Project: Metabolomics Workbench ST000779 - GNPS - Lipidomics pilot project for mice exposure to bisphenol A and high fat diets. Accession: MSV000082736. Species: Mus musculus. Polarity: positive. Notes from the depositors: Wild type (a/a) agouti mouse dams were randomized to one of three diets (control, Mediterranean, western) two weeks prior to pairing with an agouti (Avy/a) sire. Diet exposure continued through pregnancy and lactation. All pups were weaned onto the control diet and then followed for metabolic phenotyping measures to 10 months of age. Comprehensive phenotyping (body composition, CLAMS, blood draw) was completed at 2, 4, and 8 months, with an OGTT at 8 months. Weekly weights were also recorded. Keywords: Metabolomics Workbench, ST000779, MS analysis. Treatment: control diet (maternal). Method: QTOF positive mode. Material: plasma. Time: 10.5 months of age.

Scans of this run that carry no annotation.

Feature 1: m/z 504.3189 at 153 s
<peaks>
493.4219   0.199
493.3042   0.075
484.3627   0.033
484.3289   0.160
466.3244   0.037
461.2639   0.412
457.3523   1.000
454.3968   0.081
452.3930   0.135
443.2570   0.136
435.3694   0.083
433.0224   0.049
396.9853   0.032
343.3105   0.078
341.3065   0.085
</peaks>

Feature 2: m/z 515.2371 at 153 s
<peaks>
515.2398   0.758
504.3071   1.000
493.4244   0.118
493.3980   0.035
484.3458   0.034
484.3284   0.043
466.3225   0.034
461.2652   0.800
458.3748   0.050
457.3907   0.032
457.3514   0.914
452.3942   0.114
443.2578   0.149
435.3664   0.057
343.3137   0.074
341.3042   0.131
339.2314   0.038
269.0038   0.043
250.9937   0.108
239.1493   0.054
232.9834   0.132
195.0049   0.064
148.8896   0.035
</peaks>

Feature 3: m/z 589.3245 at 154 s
<peaks>
589.3290   0.596
572.3708   1.000
550.3858   0.927
532.3829   0.074
513.2943   0.553
395.0730   0.081
367.3201   0.062
201.0442   0.032
184.0735   0.039
59.0636   0.150
</peaks>

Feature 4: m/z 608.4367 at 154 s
<peaks>
608.4413   0.045
589.4348   0.055
589.3295   0.801
589.1323   0.065
572.3713   0.933
550.3868   1.000
532.3727   0.056
530.2830   0.042
513.2981   0.432
395.0737   0.128
367.3158   0.035
219.0553   0.043
201.0452   0.053
184.0748   0.086
</peaks>

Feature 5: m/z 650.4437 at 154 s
<peaks>
608.4344   0.062
608.3928   0.139
608.3586   0.055
589.3293   0.717
572.3713   0.641
570.5291   0.040
550.3884   1.000
532.3807   0.093
513.2983   0.361
395.0762   0.070
219.0584   0.033
184.0738   0.575
</peaks>

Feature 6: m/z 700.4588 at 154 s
<peaks>
700.4530   0.205
659.2891   1.000
650.4230   0.283
640.3114   0.031
589.3298   0.093
572.3702   0.073
550.3901   0.125
513.2977   0.041
184.0741   0.115
</peaks>

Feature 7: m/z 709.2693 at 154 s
<peaks>
709.2694   0.084
700.4536   0.121
659.2902   1.000
650.4273   0.158
572.3711   0.044
550.3857   0.050
445.0223   0.039
427.0132   0.050
184.0740   0.041
</peaks>

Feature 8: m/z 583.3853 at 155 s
<peaks>
583.3851   0.453
525.3740   0.124
389.0665   0.100
371.0552   0.173
269.2280   0.060
219.1750   1.000
195.0363   0.241
</peaks>

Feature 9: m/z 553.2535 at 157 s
<peaks>
553.2560   1.000
520.5009   0.021
520.4393   0.150
520.3815   0.024
520.3370   0.305
520.3076   0.027
503.4347   0.020
503.4055   0.027
479.1827   0.013
467.3960   0.013
419.1843   0.049
391.3497   0.030
391.2871   0.036
391.2186   0.024
327.2227   0.068
279.2351   0.206
261.2274   0.010
251.1962   0.019
251.0497   0.029
223.1646   0.058
197.0423   0.088
196.0397   0.042
195.1222   0.081
195.0334   0.092
184.0756   0.157
173.1266   0.012
149.0228   0.028
</peaks>

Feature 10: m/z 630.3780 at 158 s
<peaks>
630.3758   0.397
553.4029   0.134
553.2568   1.000
531.2727   0.278
520.3361   0.271
503.3983   0.043
419.1998   0.043
397.2007   0.039
279.2302   0.120
195.1250   0.053
195.0386   0.057
184.0740   0.111
133.0681   0.030
100.1124   0.043
</peaks>

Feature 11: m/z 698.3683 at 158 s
<peaks>
698.3679   0.064
696.3632   0.138
638.3090   1.000
637.3054   0.127
582.2465   0.267
581.2428   0.080
526.1832   0.052
</peaks>

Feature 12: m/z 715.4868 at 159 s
<peaks>
715.4865   0.088
638.3096   1.000
637.3085   0.104
582.2462   0.538
581.2443   0.142
526.1842   0.121
525.1827   0.053
</peaks>

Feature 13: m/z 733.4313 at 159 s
<peaks>
715.4950   0.312
715.2593   0.063
715.1339   0.038
698.3665   0.035
673.4679   0.048
673.1439   0.087
638.3063   1.000
637.3091   0.120
616.1762   0.066
582.2451   0.529
581.2424   0.128
539.3900   0.038
526.1851   0.114
525.1857   0.037
184.0741   0.035
97.0776   0.039
</peaks>

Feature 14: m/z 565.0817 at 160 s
<peaks>
565.0861   0.076
531.2755   0.895
411.1799   0.052
408.3717   0.067
397.2039   0.063
391.3410   0.094
371.0550   1.000
353.2695   0.407
353.0433   0.035
337.2964   0.035
329.0077   0.109
310.9954   0.035
307.1174   0.043
263.1296   0.030
219.0544   0.060
201.0457   0.031
195.1225   0.064
195.0363   0.251
</peaks>

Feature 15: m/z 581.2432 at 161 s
<peaks>
581.2433   1.000
579.4045   0.014
565.0841   0.025
531.3861   0.019
531.3266   0.014
531.2756   0.220
525.1806   0.212
469.1188   0.043
411.1814   0.014
393.0873   0.045
391.3427   0.019
371.0549   0.370
353.2671   0.075
337.0233   0.073
329.0070   0.051
310.9967   0.016
219.0562   0.014
195.0356   0.102
147.1176   0.016
</peaks>

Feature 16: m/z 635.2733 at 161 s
<peaks>
581.2421   1.000
531.2752   0.081
525.1818   0.255
469.1180   0.037
393.0875   0.049
371.0564   0.146
353.2686   0.048
337.0252   0.108
</peaks>

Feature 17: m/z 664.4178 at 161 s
<peaks>
664.4208   1.000
635.1743   0.041
581.3656   0.027
581.2436   0.803
531.2780   0.102
525.1814   0.190
469.1224   0.062
393.0846   0.039
371.0565   0.063
353.2647   0.029
337.0225   0.086
184.0738   0.415
</peaks>

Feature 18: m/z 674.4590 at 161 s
<peaks>
664.4186   1.000
662.3253   0.035
657.4435   0.030
635.2836   0.044
616.1762   0.175
614.1783   0.128
601.3735   0.054
581.2404   0.493
545.3146   0.106
531.2767   0.038
527.2973   0.047
525.1787   0.119
371.0604   0.053
337.0277   0.040
323.1863   0.062
267.1239   0.051
184.0742   0.402
</peaks>

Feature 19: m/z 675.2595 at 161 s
<peaks>
675.2598   1.000
664.4156   0.347
656.1702   0.015
635.3924   0.014
617.1791   0.064
616.1753   0.112
615.1818   0.042
614.1785   0.094
601.3733   0.027
581.2430   0.150
545.3080   0.057
531.2751   0.014
527.2988   0.023
525.1841   0.036
489.2462   0.022
471.2370   0.024
433.1891   0.018
415.1790   0.021
393.0853   0.012
371.0523   0.018
337.0251   0.010
323.1875   0.040
267.1227   0.022
184.0739   0.103
</peaks>

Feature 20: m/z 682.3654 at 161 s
<peaks>
682.3635   0.502
675.4481   0.114
675.2607   1.000
675.2063   0.030
674.4418   0.142
664.4222   0.171
637.3074   0.088
617.1807   0.044
616.1779   0.070
615.1774   0.053
614.1799   0.068
581.2442   0.111
525.1853   0.032
323.1829   0.033
184.0744   0.039
</peaks>

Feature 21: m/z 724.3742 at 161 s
<peaks>
724.3759   0.360
682.3651   0.851
675.5637   0.042
675.4769   0.039
675.4482   0.033
675.4200   0.096
675.2625   1.000
674.4706   0.057
674.4388   0.198
673.0931   0.046
664.4203   0.196
664.2114   0.054
637.3034   0.203
617.1744   0.071
616.1724   0.082
614.1704   0.051
581.2437   0.200
546.3347   0.059
545.3019   0.031
525.1776   0.039
184.0753   0.038
88.0771   0.049
</peaks>

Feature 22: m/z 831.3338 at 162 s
<peaks>
831.3355   0.833
724.3745   0.099
682.3611   0.154
675.2610   0.188
664.4188   0.038
637.3060   0.032
195.0363   1.000
</peaks>

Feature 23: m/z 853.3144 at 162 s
<peaks>
853.3177   1.000
831.3337   0.472
724.3705   0.047
682.3640   0.060
675.2635   0.067
674.4429   0.016
664.4267   0.014
659.2878   0.428
581.2504   0.017
217.0186   0.332
195.0362   0.297
</peaks>

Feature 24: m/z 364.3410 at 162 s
<peaks>
364.3423   0.047
347.3157   0.069
331.2863   0.140
313.2750   1.000
257.2482   0.086
239.2372   0.202
151.0963   0.456
89.0614   0.069
</peaks>

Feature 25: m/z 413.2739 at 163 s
<peaks>
413.2758   0.280
364.3434   0.145
347.3140   0.153
331.2890   0.116
313.2736   1.000
257.2512   0.078
239.2374   0.196
219.0238   0.034
175.0451   0.165
151.0967   0.156
</peaks>

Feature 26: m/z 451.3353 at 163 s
<peaks>
451.3399   0.217
429.2528   0.702
413.3216   0.059
413.2765   0.069
411.3459   0.032
369.2294   0.097
331.2155   0.144
313.2756   0.079
313.2058   1.000
295.1943   0.318
</peaks>

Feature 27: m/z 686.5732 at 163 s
<peaks>
686.5737   0.163
669.5478   0.038
669.3320   0.147
651.5396   0.175
538.3868   1.000
520.3755   0.084
451.3413   0.088
429.2507   0.099
413.3086   0.174
313.2047   0.075
184.0735   0.148
</peaks>

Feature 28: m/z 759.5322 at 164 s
<peaks>
759.5303   0.928
699.5092   0.380
686.5730   0.036
651.5378   0.036
625.4717   0.094
607.4615   0.082
538.3878   0.062
429.2528   1.000
387.2422   0.063
369.2320   0.097
313.2056   0.111
295.1949   0.132
</peaks>

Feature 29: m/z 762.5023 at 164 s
<peaks>
762.5070   1.000
759.5287   0.458
702.5134   0.019
699.5084   0.249
625.4706   0.079
607.4627   0.060
432.2277   0.642
431.2570   0.019
429.2536   0.496
387.2425   0.048
369.2314   0.107
331.2175   0.024
313.2058   0.191
295.1952   0.125
</peaks>

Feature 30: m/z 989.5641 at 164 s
<peaks>
989.5657   0.424
762.5056   1.000
759.5289   0.074
699.5077   0.085
659.2883   0.787
432.2271   0.667
429.2537   0.065
369.2297   0.051
353.2666   0.048
313.2062   0.125
295.1942   0.044
</peaks>

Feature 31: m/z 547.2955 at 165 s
<peaks>
547.2995   0.114
488.2831   0.086
487.0358   0.047
427.0157   0.033
355.2727   0.471
353.2684   0.067
337.2928   0.972
315.2787   0.069
217.0179   1.000
</peaks>

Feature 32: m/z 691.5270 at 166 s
<peaks>
691.5293   0.910
683.5420   0.137
637.3070   0.380
581.2408   0.193
525.1808   0.048
353.2660   1.000
</peaks>

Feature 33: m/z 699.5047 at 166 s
<peaks>
699.5099   0.579
691.5307   1.000
691.3107   0.098
683.5429   0.063
657.1726   0.281
639.3151   0.046
639.1595   0.086
637.3033   0.161
625.4763   0.182
607.4650   0.109
581.2429   0.077
387.2424   0.138
369.2351   0.039
353.2674   0.276
313.2074   0.096
295.1947   0.058
</peaks>

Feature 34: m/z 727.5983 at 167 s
<peaks>
727.5980   0.318
699.5042   1.000
699.4468   0.042
699.4079   0.043
699.3011   0.031
699.1861   0.271
691.5306   0.727
691.4402   0.032
691.3245   0.084
691.3059   0.053
683.5508   0.073
657.1712   0.702
639.3091   0.166
639.1724   0.040
638.3238   0.031
637.3079   0.108
627.1694   0.047
625.4748   0.325
607.4597   0.252
595.1760   0.075
583.2480   0.038
581.2495   0.046
579.5363   0.035
533.3051   0.050
522.1361   0.078
461.2823   0.051
387.2419   0.231
369.2341   0.042
353.2689   0.121
331.2085   0.046
313.2047   0.234
295.1951   0.095
195.0366   0.049
59.0630   0.082
</peaks>

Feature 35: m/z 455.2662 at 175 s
<peaks>
455.2693   0.180
395.2482   0.064
379.2835   1.000
379.2358   0.048
339.2911   0.034
339.2211   0.140
321.2096   0.182
</peaks>

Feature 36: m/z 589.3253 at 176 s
<peaks>
589.3306   0.236
565.0837   0.075
395.0738   0.175
371.0549   1.000
353.0435   0.039
329.0079   0.165
310.9958   0.075
268.9512   0.035
219.0553   0.030
201.0445   0.052
195.0357   0.314
59.0625   0.120
</peaks>

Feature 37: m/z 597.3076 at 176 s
<peaks>
597.3098   0.877
589.4548   0.089
589.4336   0.042
589.3295   0.843
589.2884   0.060
589.1364   0.035
589.0943   0.050
565.0909   0.114
565.0696   0.039
515.2402   0.030
433.0096   0.034
395.0737   0.753
371.0554   1.000
353.0479   0.042
329.0084   0.166
310.9958   0.101
219.0553   0.283
201.0457   0.186
195.0374   0.164
59.0638   0.160
</peaks>

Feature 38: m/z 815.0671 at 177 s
<peaks>
815.0704   0.483
797.0625   0.697
621.0415   1.000
603.0301   0.910
597.4542   0.072
597.3075   0.291
589.3292   0.157
565.0894   0.035
445.0234   0.422
427.0135   0.227
395.0754   0.120
371.0542   0.148
</peaks>

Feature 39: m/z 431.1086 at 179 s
<peaks>
431.1132   0.055
382.3118   0.126
237.0830   1.000
195.0356   0.665
</peaks>

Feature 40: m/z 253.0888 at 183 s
<peaks>
253.0900   0.075
195.0363   1.000
116.9684   0.342
59.0637   0.384
</peaks>
